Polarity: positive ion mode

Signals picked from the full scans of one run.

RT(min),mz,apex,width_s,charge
3.81,775.205,6.2e1,4,-
3.83,141.957,6.0e1,31,-
3.84,186.953,4.9e1,12,-
3.84,177.052,4.8e1,4,-
3.88,161.058,6.6e1,4,-
3.88,141.961,6.5e1,7,-
3.88,140.989,6.1e1,9,-
3.89,595.159,4.4e2,3,1
3.95,757.213,2.9e3,3,1
3.95,160.074,6.9e2,4,-
3.95,534.992,5.2e2,3,-
3.95,231.028,4.3e1,4,-
3.96,399.116,7.1e2,3,1
3.96,237.066,4.4e2,4,-
3.96,225.075,1.2e2,7,-
3.96,334.021,8.5e1,5,1
3.96,459.046,3.5e1,4,-
4.00,449.102,1.7e3,6,1
4.00,639.108,8.0e2,3,2
4.00,1277.224,7.4e2,3,-
4.00,643.145,2.2e2,4,-
4.00,505.022,1.2e2,5,1
4.00,714.089,9.6e1,5,-
4.00,448.093,7.3e1,7,-
4.00,638.106,6.5e1,4,-
4.00,739.030,4.6e1,7,-
4.00,736.025,4.2e1,6,-
4.00,633.142,3.9e1,7,-
4.00,738.041,3.2e1,6,-
4.01,611.153,2.6e4,6,1
4.01,449.100,1.2e3,6,1
4.01,664.065,2.8e2,5,1
4.01,145.048,1.2e2,8,-
4.01,447.086,8.4e1,6,-
4.01,127.039,5.0e1,3,-
4.01,176.968,3.5e1,7,-
4.01,668.073,3.3e1,4,-
4.03,219.989,4.3e1,6,-
4.05,100.011,5.6e1,64,-
4.06,186.963,6.3e1,6,-
4.08,757.216,2.4e2,4,-
4.08,140.952,5.6e1,16,-
4.10,460.151,2.2e2,3,-
4.10,184.984,7.8e1,72,-
4.10,581.146,7.3e1,3,-
4.10,101.966,4.7e1,15,-
4.12,117.959,1.1e2,63,-
4.13,480.162,2.3e2,4,1
4.13,416.151,1.4e2,3,-
4.18,138.978,7.0e1,28,-
4.20,172.095,1.7e2,5,-
4.20,717.184,6.1e1,5,-
4.20,757.230,4.7e1,6,-
4.22,593.163,3.8e2,4,-
4.22,719.049,4.7e1,6,-
4.23,741.217,2.9e3,4,1
4.23,717.038,5.7e1,7,-
4.27,236.182,1.9e2,6,-
4.27,699.076,1.8e2,5,-
4.29,595.161,1.6e4,5,1
4.29,433.107,1.0e3,4,1
4.29,623.613,4.0e2,4,-
4.29,697.088,3.6e2,6,-
4.29,648.073,2.5e2,4,1
4.29,160.074,1.8e2,7,-
4.29,489.027,1.6e2,4,-
4.29,287.052,8.8e1,4,-
4.29,145.048,5.8e1,7,-
4.29,651.073,4.2e1,6,-
4.30,441.096,6.1e2,4,-
4.30,193.048,1.2e2,7,-
4.30,127.037,5.6e1,4,-
4.32,449.104,1.7e2,3,-
4.35,625.172,9.3e3,4,1
4.35,463.119,5.2e2,4,-
4.35,727.097,3.4e2,4,1
4.35,678.077,2.0e2,6,-
4.35,519.036,1.3e2,5,-
4.35,681.089,6.3e1,4,-
4.35,113.963,5.5e1,32,-
4.40,100.507,2.3e2,73,-
4.40,140.953,5.6e1,16,-
4.42,115.963,2.3e2,72,-
4.42,540.184,6.3e1,6,-
4.42,101.008,3.8e1,72,-
4.46,137.963,5.3e1,31,-
4.46,611.161,3.4e1,9,-
4.46,130.965,3.3e1,12,-
4.52,399.114,2.4e3,5,1
4.52,237.064,1.8e3,5,1
4.52,558.184,1.2e3,3,1
4.52,130.063,5.3e2,5,-
4.52,933.106,3.7e2,3,-
4.52,611.153,3.3e2,8,-
4.52,161.078,2.6e2,5,-
4.52,479.073,2.4e2,4,-
4.52,935.103,2.4e2,4,-
4.52,206.048,2.3e2,4,-
4.52,205.041,2.3e2,5,-
4.52,398.108,2.1e2,4,-
4.52,1411.183,1.9e2,3,-
4.52,691.097,1.3e2,6,-
4.52,697.043,1.1e2,4,-
4.52,957.142,1.0e2,3,-
4.52,452.029,9.3e1,5,1
4.52,207.054,9.2e1,4,-
4.52,931.108,9.0e1,3,-
4.52,144.067,9.0e1,5,-
4.52,397.102,8.9e1,4,-
4.52,269.055,8.5e1,7,-
4.52,457.036,8.3e1,7,-
4.52,421.013,7.6e1,7,-
4.52,145.051,7.5e1,6,-
4.52,381.105,7.0e1,4,-
4.52,561.179,6.0e1,5,-
4.52,147.056,5.7e1,5,-
4.52,508.985,5.3e1,5,-
4.52,368.098,5.3e1,4,-
4.52,528.179,5.2e1,3,-
4.52,1547.048,5.1e1,3,-
4.52,930.099,4.6e1,3,-
4.52,189.044,4.5e1,4,-
4.54,160.071,1.3e3,5,-
4.54,534.992,1.0e3,6,1
4.54,455.039,1.5e2,6,-
4.54,538.987,1.3e2,5,-
4.54,576.021,1.0e2,6,-
4.54,219.058,5.3e1,5,-
4.54,505.989,4.8e1,4,-
4.54,540.990,3.6e1,6,-
4.54,146.059,3.5e1,4,-
4.54,132.044,3.5e1,4,-
4.54,507.988,3.3e1,5,-
4.56,382.090,6.8e1,6,-
4.56,236.947,3.5e1,8,-
4.61,141.957,6.3e1,11,-
4.63,579.164,6.2e2,3,-
4.63,432.146,4.2e1,4,-
4.64,138.978,8.0e1,20,-
4.66,140.994,5.7e1,16,-
4.66,521.206,4.3e1,6,-
4.68,503.184,4.6e2,3,1
4.68,520.187,1.8e2,3,-
4.68,358.135,9.4e1,3,-
4.68,311.123,9.2e1,4,-
4.68,184.984,7.7e1,24,-
4.68,139.986,5.0e1,18,-
4.69,976.227,6.1e1,11,-
4.69,538.223,5.1e1,8,-
4.71,540.235,1.3e2,4,-
4.71,975.231,1.2e2,8,1
4.71,625.135,1.0e2,7,-
4.71,360.152,8.8e1,4,-
4.73,460.115,1.3e3,4,1
4.74,341.134,1.6e2,4,-
4.74,623.119,5.1e1,6,-
4.81,238.033,2.4e2,3,-
4.81,155.069,1.4e2,3,-
4.81,450.193,9.8e1,4,-
4.81,137.059,7.7e1,4,-
4.81,123.044,6.2e1,3,-
4.83,473.171,5.5e1,5,-
4.83,179.066,4.1e1,7,-
4.86,595.159,2.3e2,4,-
4.91,130.965,3.4e1,24,-
4.93,521.074,6.7e2,5,1
4.93,475.067,2.9e2,6,-
4.93,464.206,1.3e2,4,-
4.93,547.028,1.3e2,4,-
4.93,454.051,8.9e1,3,-
4.93,218.980,5.0e1,5,-
4.93,145.049,4.8e1,8,-
4.93,565.143,4.3e1,6,-
4.93,211.987,4.0e1,4,-
4.93,548.041,3.8e1,4,-
4.93,355.116,3.4e1,4,-
4.95,436.172,2.3e3,4,1
4.95,239.084,1.4e3,4,-
4.95,447.101,1.2e3,3,-
4.95,472.059,7.0e2,4,1
4.95,441.132,5.6e2,6,1
4.95,257.099,4.8e2,4,-
4.95,179.068,3.9e2,4,-
4.95,155.069,3.2e2,4,-
4.95,238.034,3.0e2,6,2
4.95,313.016,2.4e2,4,-
4.95,450.192,2.1e2,5,1
4.95,210.987,1.9e2,5,-
4.95,137.058,1.4e2,4,-
4.95,468.065,1.3e2,4,-
4.95,127.038,8.5e1,4,-
5.00,140.991,6.6e1,15,-
5.02,138.980,7.0e1,6,-
5.03,811.233,8.5e1,6,1
5.03,434.073,3.9e1,6,-
5.05,141.960,6.1e1,15,-
5.10,341.134,4.4e1,7,-
5.12,503.185,1.2e2,3,1
5.12,154.966,4.7e1,63,-
5.14,133.972,3.9e1,10,-
